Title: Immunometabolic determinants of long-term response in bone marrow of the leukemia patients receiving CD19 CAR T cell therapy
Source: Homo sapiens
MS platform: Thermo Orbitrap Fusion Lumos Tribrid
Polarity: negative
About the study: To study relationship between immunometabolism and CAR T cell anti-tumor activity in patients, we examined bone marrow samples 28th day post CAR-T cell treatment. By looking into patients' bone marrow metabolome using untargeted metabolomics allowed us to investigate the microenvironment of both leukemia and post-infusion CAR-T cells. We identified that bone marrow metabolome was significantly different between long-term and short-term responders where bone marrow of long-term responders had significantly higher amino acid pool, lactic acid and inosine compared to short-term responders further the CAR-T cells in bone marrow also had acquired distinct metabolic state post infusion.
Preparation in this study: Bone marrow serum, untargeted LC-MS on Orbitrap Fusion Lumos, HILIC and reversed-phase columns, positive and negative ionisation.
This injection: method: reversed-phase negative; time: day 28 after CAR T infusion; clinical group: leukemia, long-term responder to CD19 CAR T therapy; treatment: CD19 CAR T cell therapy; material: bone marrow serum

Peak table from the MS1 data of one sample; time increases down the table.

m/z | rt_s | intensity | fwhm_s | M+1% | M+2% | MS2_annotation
611.3806 | 520 | 1.8e6 | 3 | 35 | - | C33H55O10-
243.1602 | 521 | 2.2e6 | 2 | - | - |
625.3600 | 523 | 1.3e7 | 3 | 37 | 9 | C33H53O11-
256.9854 | 523 | 4.8e6 | 3 | - | - |
647.3421 | 523 | 1.3e6 | 3 | 39 | - | C33H52NaO11-
258.9812 | 523 | 1.5e6 | 5 | - | - |
489.2708 | 523 | 1.4e6 | 3 | - | - | C24H41O10-
253.1445 | 524 | 2.1e6 | 2 | - | - |
209.1546 | 524 | 1.7e6 | 2 | - | - |
255.1602 | 525 | 2.1e6 | 3 | - | - |
323.0136 | 527 | 1.9e6 | 57 | - | - |
356.9988 | 527 | 1.9e6 | 40 | 9 | - |
320.9981 | 527 | 1.5e6 | 26 | - | - |
300.9919 | 527 | 1.4e6 | 36 | - | - |
611.3806 | 529 | 2.1e6 | 5 | 38 | - | C33H55O10-
391.2854 | 530 | 7.7e6 | 2 | 27 | - |
437.2913 | 530 | 5.9e6 | 2 | 29 | - |
495.2601 | 530 | 1.3e6 | 2 | - | - |
448.3071 | 530 | 6.2e7 | 3 | 30 | 5 |
516.2943 | 530 | 3.5e6 | 3 | 31 | - |
413.2007 | 530 | 3.3e6 | 5 | 22 | - |
607.3496 | 530 | 3.3e6 | 2 | 33 | - | C33H51O10-
314.9887 | 530 | 2.2e6 | 3 | - | - |
548.2319 | 530 | 1.7e6 | 3 | 37 | - |
625.3600 | 532 | 2.5e6 | 3 | 40 | - | C33H53O11-
478.1985 | 532 | 1.7e6 | 3 | - | - | C26H28N3O6-
274.9759 | 532 | 2.7e6 | 2 | - | - |
269.1757 | 533 | 1.9e6 | 3 | - | - |
425.1822 | 533 | 6.2e6 | 7 | 22 | - |
609.3649 | 535 | 2.0e6 | 5 | 36 | - |
379.0009 | 535 | 1.3e6 | 52 | - | - |
305.0035 | 536 | 1.4e6 | 33 | - | - |
369.1740 | 537 | 1.8e6 | 5 | 23 | - |
293.1760 | 538 | 5.9e6 | 2 | 18 | - |
207.1390 | 538 | 5.0e6 | 5 | 13 | - |
236.1054 | 538 | 2.1e6 | 2 | - | - |
221.1547 | 538 | 1.4e6 | 2 | - | - |
374.9893 | 538 | 1.3e6 | 26 | - | - |
257.1758 | 538 | 4.7e6 | 2 | - | - | C14H25O4-
625.3602 | 539 | 4.7e6 | 3 | 39 | - | C33H53O11-
247.0000 | 539 | 1.5e6 | 35 | - | - |
267.1237 | 541 | 4.6e6 | 2 | - | - | C14H19O5-
374.2449 | 541 | 4.5e6 | 2 | - | - |
420.2509 | 541 | 2.0e6 | 2 | - | - |
341.0041 | 541 | 2.0e6 | 73 | - | - |
355.0198 | 541 | 1.8e6 | 50 | 12 | 49 |
481.2810 | 542 | 1.5e7 | 2 | 29 | 5 | C26H41O8-
507.2238 | 542 | 4.0e6 | 2 | 29 | - | C26H35O10-
308.9981 | 542 | 1.6e6 | 59 | - | - |
506.3488 | 543 | 2.2e6 | 3 | - | - | C29H48NO6-
309.1710 | 543 | 1.4e6 | 4 | - | - |
497.2760 | 544 | 1.7e7 | 2 | 30 | 6 | C26H41O9-
519.2579 | 544 | 1.7e6 | 3 | - | - |
376.2258 | 545 | 1.2e6 | 3 | - | - | C18H35NO5P-
322.9943 | 546 | 1.2e6 | 34 | - | - |
343.0006 | 546 | 1.2e6 | 26 | - | - |
239.1289 | 548 | 1.5e6 | 3 | - | - | C13H19O4-
447.3121 | 550 | 4.6e6 | 2 | 28 | - |
493.3175 | 550 | 2.1e6 | 2 | 34 | - |
355.0005 | 551 | 1.4e6 | 31 | - | - |
473.2761 | 551 | 1.3e6 | 3 | - | - |
243.0234 | 554 | 1.5e6 | 6 | - | - |
293.1760 | 555 | 2.2e6 | 3 | - | - | C17H25O4-
313.2387 | 555 | 1.3e6 | 4 | - | - |
283.1913 | 556 | 3.4e6 | 2 | - | - |
194.0822 | 556 | 5.5e6 | 3 | - | - |
311.1689 | 559 | 2.9e6 | 39 | 18 | - | C17H27O3S-
319.1917 | 560 | 6.2e6 | 2 | - | - | C19H27O4-
397.2234 | 560 | 1.2e6 | 2 | - | - | C21H33O7-
361.1269 | 561 | 1.6e6 | 2 | - | - |
165.0557 | 561 | 1.3e6 | 2 | - | - |
222.0484 | 561 | 7.1e7 | 2 | 11 | - | C10H6F2N3O-
472.0819 | 561 | 9.1e6 | 2 | 27 | 38 | C22H17ClF2N5OS-
436.1054 | 561 | 5.6e6 | 2 | 20 | - | C22H16F2N5OS-
482.1107 | 561 | 4.3e6 | 2 | 26 | - |
213.0491 | 561 | 3.4e6 | 2 | - | - | C12H9N2S-
202.0422 | 561 | 3.2e6 | 2 | - | - |
459.2241 | 561 | 1.9e6 | 2 | - | - |
554.3465 | 563 | 1.7e6 | 16 | 32 | - |
391.2854 | 564 | 2.4e6 | 2 | - | - |
437.2913 | 564 | 1.5e6 | 2 | - | - |
609.3651 | 568 | 1.1e7 | 5 | 35 | 8 |
321.2073 | 570 | 3.5e6 | 3 | 25 | - |
309.2074 | 570 | 5.8e6 | 2 | 17 | - |
447.2757 | 570 | 1.4e6 | 2 | - | - |
285.2070 | 571 | 4.2e6 | 2 | 18 | - |
378.2415 | 571 | 2.2e6 | 3 | 21 | - |
333.2073 | 571 | 1.9e6 | 3 | - | - |
591.3546 | 572 | 1.6e6 | 4 | 40 | - |
449.3278 | 573 | 2.5e6 | 3 | - | - |
315.2543 | 577 | 1.4e6 | 2 | - | - |
277.1444 | 582 | 2.5e6 | 2 | - | - |
528.2639 | 583 | 2.8e6 | 15 | 29 | - |
586.3157 | 583 | 2.4e6 | 3 | 31 | 9 | LPC 20:5, C28H48NO7P [M+HCOO]-
335.2229 | 583 | 1.2e6 | 3 | - | - |
449.2550 | 584 | 4.4e6 | 4 | 25 | - |
311.2230 | 586 | 2.0e7 | 3 | 19 | - |
239.0674 | 586 | 4.3e6 | 3 | - | - | C10H11N2O5-
333.2049 | 586 | 1.5e6 | 3 | - | - |
562.3154 | 586 | 1.8e6 | 7 | 32 | - | LPC 18:3, C26H48NO7P [M+HCOO]-
